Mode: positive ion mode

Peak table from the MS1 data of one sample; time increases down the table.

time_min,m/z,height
0.06,297.089,5.1e0
0.06,110.015,2.0e0
0.07,143.960,2.7e1
0.07,157.037,4.1e0
0.08,112.965,9.1e0
0.08,156.967,8.1e0
0.08,186.964,3.7e1
0.08,111.020,6.0e0
0.10,139.967,1.3e1
0.10,111.981,6.1e0
0.10,131.928,3.6e0
0.11,143.963,3.3e1
0.11,155.012,2.0e0
0.13,149.031,4.1e0
0.14,129.042,4.1e0
0.14,163.941,1.0e1
0.14,149.958,7.1e0
0.14,179.076,4.1e0
0.15,145.932,2.8e1
0.15,114.970,1.2e1
0.15,128.028,3.0e0
0.17,117.938,2.2e1
0.17,115.967,1.0e1
0.18,117.934,2.1e1
0.19,154.975,9.1e0
0.19,275.900,7.1e0
0.20,163.946,1.2e1
0.21,258.886,1.7e1
0.21,135.946,1.6e1
0.22,125.961,4.1e0
0.22,183.980,2.0e0
0.23,145.932,3.0e1
0.24,118.942,8.9e0
0.24,146.932,5.1e0
0.25,142.964,1.6e1
0.26,297.096,7.1e0
0.26,116.977,3.0e0
0.27,124.952,4.1e0
0.28,143.958,2.1e1
0.30,100.510,4.1e0
0.31,224.005,2.0e0
0.31,201.013,2.0e0
0.32,258.889,1.5e1
0.32,114.973,1.2e1
0.32,100.936,4.1e0
0.34,112.961,1.5e1
0.34,159.970,1.2e1
0.34,149.954,7.1e0
0.34,106.992,2.0e0
0.35,263.865,8.1e0
0.35,169.980,3.0e0
0.36,117.939,2.2e1
0.36,101.969,4.1e0
0.36,142.966,1.9e1
0.36,118.941,9.1e0
0.36,111.029,4.1e0
0.37,186.960,3.6e1
0.37,117.934,1.5e1
0.37,107.950,8.1e0
0.37,140.995,7.1e0
0.38,163.098,5.1e0
0.38,151.951,3.0e0
0.38,138.969,2.0e0
0.40,154.966,6.1e0
0.41,139.969,1.1e1
0.41,262.864,7.1e0
0.41,145.934,2.6e1
0.42,158.012,1.0e1
0.43,142.963,1.8e1
0.43,156.972,8.1e0
0.44,143.962,3.2e1
0.47,107.955,1.2e1
0.47,111.972,7.6e0
0.49,258.891,1.5e1
0.49,236.936,7.1e0
0.49,102.087,3.0e0
0.51,101.971,5.4e0
0.52,141.001,1.0e1
0.52,149.954,8.1e0
0.52,117.939,1.9e1
0.52,163.936,1.1e1
0.55,130.009,6.1e0
0.56,135.948,1.4e1
0.57,139.963,1.3e1
0.57,112.964,1.0e1
0.59,102.006,3.0e0
0.60,135.945,1.8e1
0.60,101.095,2.0e0
0.62,142.962,1.5e1
0.63,139.970,1.7e1
0.63,158.004,1.1e1
0.63,115.964,6.1e0
0.63,105.960,3.0e0
0.64,143.960,2.5e1
0.64,114.967,1.3e1
0.65,117.935,2.1e1
0.65,172.003,4.1e0
0.68,275.897,9.1e0
0.69,123.041,3.5e1
0.69,170.072,8.6e0
0.70,244.951,1.5e1
0.70,198.940,1.1e1
0.71,557.857,3.9e1
0.71,443.886,3.9e1
0.71,399.835,3.2e1
0.71,358.849,1.2e1
0.72,410.922,3.3e1
0.72,524.900,3.1e1
0.72,473.821,2.3e1
0.72,286.893,2.1e1
0.72,760.804,1.0e1
0.73,117.947,3.2e1
0.73,476.776,2.5e1
0.74,689.776,5.6e0
0.76,472.824,2.8e1
0.79,1001.506,3.8e1
0.80,1096.471,2.7e1
0.84,176.895,2.8e1
0.85,312.827,1.7e1
0.86,598.129,1.7e1
0.87,177.065,3.8e1
0.90,286.961,7.1e0
0.93,1578.493,3.4e1
0.93,546.125,2.2e1
0.94,204.087,3.7e1
0.94,115.041,3.1e1
0.94,157.012,1.9e1
0.95,712.696,3.5e1
0.95,901.209,2.6e1
0.95,104.073,2.2e1
0.96,152.059,3.7e1
0.96,664.115,3.2e1
0.96,432.171,3.5e1
0.96,541.654,2.6e1
0.96,1125.782,2.5e1
0.96,477.182,2.4e1
0.96,338.095,1.3e1
0.97,577.117,3.2e1
0.97,370.082,2.6e1
0.98,799.133,2.5e1
0.98,839.144,2.2e1
0.98,1203.244,1.0e1
0.99,797.142,3.9e1
0.99,530.065,2.5e1
0.99,494.017,2.0e1
1.00,904.049,1.6e1
1.01,500.123,1.2e1
1.01,495.022,3.5e1
1.02,531.069,3.9e1
1.02,265.017,3.0e1
1.02,433.019,2.3e1
1.02,261.040,2.2e1
1.03,397.042,3.5e1
1.03,102.060,1.1e1
1.03,405.971,1.0e1
1.04,247.041,2.2e1
1.05,368.007,3.4e1
1.05,138.054,1.0e1
1.06,674.190,5.1e0
1.07,143.967,1.0e1
1.08,543.126,3.7e1
1.08,264.022,2.2e1
1.08,159.947,8.1e0
1.09,143.034,1.4e1
1.10,205.956,2.4e1
1.11,141.960,2.4e1
1.12,293.004,1.3e1
1.12,217.129,6.1e0
1.12,393.991,2.6e1
1.12,177.954,6.6e0
1.12,535.070,5.1e0
1.13,147.077,2.7e1
1.13,159.953,1.0e1
1.13,116.073,6.1e0
1.14,494.016,9.1e0
1.14,106.052,8.1e0
1.14,126.979,5.1e0
1.15,325.046,3.6e1
1.15,136.063,7.1e0
1.17,277.118,2.5e1
1.18,128.958,2.1e1
1.18,115.040,1.8e1
1.18,117.937,4.1e0
1.20,514.130,2.0e1
1.22,128.953,2.3e1
1.22,143.035,1.1e1
1.23,396.039,3.0e1
1.23,259.970,1.8e1
1.24,114.977,1.1e1
1.24,337.083,1.1e1
1.25,152.060,3.6e1
1.25,209.955,8.1e0
1.27,101.020,8.4e0
1.28,113.964,2.7e1
1.28,159.963,6.6e0
1.29,158.963,3.6e1
1.29,187.974,6.1e0
1.29,136.063,3.2e1
1.29,157.018,2.7e1
1.29,148.065,2.7e1
1.29,109.027,1.9e1
1.29,155.039,1.7e1
1.29,382.092,1.6e1
1.29,203.045,8.9e0
1.30,115.038,1.6e1
1.30,349.965,1.5e1
1.31,130.966,2.1e1
1.31,141.025,1.0e1
1.31,337.090,8.6e0
1.32,124.042,2.4e1
1.34,125.024,1.6e1
1.34,141.014,1.4e1
1.34,229.148,7.1e0
1.34,115.966,6.1e0
1.35,391.985,3.7e0
1.36,322.087,3.4e1
1.36,128.953,2.8e1
1.38,115.041,1.3e1
1.38,142.974,5.1e0
1.38,337.587,5.1e0
1.39,147.075,1.1e1
1.39,245.941,4.1e0
1.40,355.939,7.1e0
1.40,643.174,1.0e1
1.41,261.059,1.1e1
1.41,404.995,7.1e0
1.42,466.982,1.1e1
1.42,102.058,6.4e0
1.43,104.053,2.8e1
1.43,348.066,2.4e1
1.44,152.055,7.1e0
1.45,213.963,1.1e1
1.45,329.939,1.6e1
1.45,308.095,1.5e1
1.45,212.956,1.1e1
1.45,189.053,1.1e1
1.46,320.146,3.0e1
1.46,461.983,2.5e1
1.46,406.163,6.1e0
1.46,117.936,5.1e0
1.47,227.018,2.3e1
1.48,125.024,3.5e1
1.48,451.979,1.9e1
1.48,123.011,1.3e1
1.48,195.947,9.1e0
1.48,139.957,5.1e0
1.49,462.987,3.6e1
1.49,143.033,3.3e1
1.49,237.980,5.1e0
1.51,113.025,3.5e1
1.51,405.987,3.4e1
1.51,222.061,3.1e1
1.51,147.080,1.0e1
1.51,450.987,2.9e1
1.51,143.958,1.9e1
1.51,115.956,4.1e0
1.52,148.064,2.2e1
1.52,147.032,1.7e1
1.52,263.014,1.2e1
1.53,102.012,4.1e0
1.53,145.983,3.8e0
1.54,440.987,3.1e1
1.54,442.976,1.9e1
1.54,215.016,1.6e1
1.54,189.122,1.2e1
1.54,175.031,1.0e1
1.54,428.050,7.0e0
1.55,335.950,3.8e1
1.56,335.959,2.4e1
1.56,113.027,1.2e1
1.56,256.128,1.1e1
1.56,191.977,9.1e0
1.56,208.961,4.1e0
1.56,322.085,4.0e1
1.56,365.113,1.0e1
1.56,202.957,8.1e0
1.56,446.889,8.1e0
1.56,101.020,4.1e0
1.57,201.958,3.0e1
1.58,115.044,9.1e0
1.58,419.985,7.1e0
1.58,131.966,4.1e0
1.59,229.154,1.7e1
1.59,256.121,8.1e0
1.59,409.002,4.1e0
1.59,434.881,3.0e0
1.61,114.973,1.3e1
1.62,727.107,3.0e0
1.62,159.964,9.1e0
1.62,322.576,8.6e0
1.62,125.026,4.1e0
1.63,169.021,8.1e0
1.63,187.954,5.1e0
1.64,673.184,3.1e1
1.64,113.966,2.7e1
1.64,143.958,2.1e1
1.64,287.976,8.1e0
1.64,115.969,7.4e0
1.64,107.943,3.0e0
1.65,128.954,3.4e1
1.66,129.017,1.1e1
1.67,415.097,1.0e1
1.67,171.035,4.1e0
1.67,728.083,3.0e0
1.67,348.071,3.8e1
1.68,211.967,3.0e1
1.68,346.131,1.0e1
1.68,107.943,3.0e0
1.69,545.161,5.1e0
1.70,114.973,1.2e1
1.70,546.130,8.1e0
1.70,161.962,2.0e0
1.71,149.949,4.1e0
1.71,467.002,3.0e0
1.72,673.190,1.7e1
1.72,423.010,2.0e0
1.73,187.110,9.1e0
1.73,138.998,9.6e0
1.74,135.947,6.1e0
1.75,101.026,9.2e0
1.76,201.963,8.4e0
1.77,143.960,1.6e1
1.77,101.022,5.1e0
1.78,148.065,2.4e1
1.78,143.028,1.4e1
1.78,152.051,9.8e0
1.78,390.023,4.1e0
1.80,102.063,7.1e0
1.81,292.031,2.6e1
1.81,313.573,2.0e1
1.81,360.148,1.4e1
1.81,100.508,5.1e0
1.83,229.161,3.4e1
1.84,229.153,3.7e1
1.84,343.995,1.8e1
1.84,143.966,1.6e1
1.84,159.969,7.1e0
1.86,171.996,7.1e0
1.87,614.156,2.8e1
1.87,308.587,1.4e1
1.88,147.045,4.0e1
1.88,355.078,3.1e1
1.89,213.983,3.7e1
1.89,524.197,1.3e1
1.89,137.073,1.0e1
1.89,145.979,7.1e0
1.89,451.048,6.1e0
1.89,189.000,5.3e0
1.89,201.993,5.1e0
1.89,159.030,2.0e1
1.89,219.134,1.6e1
1.89,171.990,1.3e1
1.90,260.158,1.2e1
1.91,114.968,9.1e0
1.92,128.951,3.9e1
1.92,275.999,8.1e0
1.92,187.977,4.7e0
1.93,142.054,2.2e1
1.93,188.054,2.0e1
1.93,159.026,1.3e1
1.94,169.014,3.4e1
1.98,121.068,2.1e1
1.98,158.000,1.3e1
1.99,154.969,6.9e0
1.99,159.961,4.6e0
1.99,668.176,2.0e0
2.00,117.944,5.8e0
2.00,143.960,1.0e1
2.00,130.006,6.1e0
2.00,139.960,4.6e0
2.01,241.158,2.8e1
2.01,375.221,7.1e0
2.01,111.962,4.1e0
2.02,114.969,1.0e1
2.02,112.018,3.0e0
2.03,148.064,9.7e0
2.04,116.074,2.0e1
2.04,100.508,5.1e0
2.05,110.016,4.1e0
2.06,137.046,1.4e1
2.07,169.978,9.5e0
2.07,155.991,5.1e0
2.09,143.116,7.1e0
2.10,130.056,1.0e1
2.10,140.965,5.5e0
2.11,114.976,1.3e1
2.12,385.992,1.2e1
2.12,317.190,8.1e0
2.13,191.955,1.1e1
2.13,424.124,3.0e0
2.14,159.969,1.4e1
2.14,100.508,1.0e1
2.15,156.972,1.1e1
2.15,111.986,8.1e0
2.15,112.017,8.1e0
2.15,149.948,5.1e0
2.16,112.961,1.7e1
2.16,117.941,9.3e0
2.16,202.949,9.1e0
2.16,114.090,2.0e0
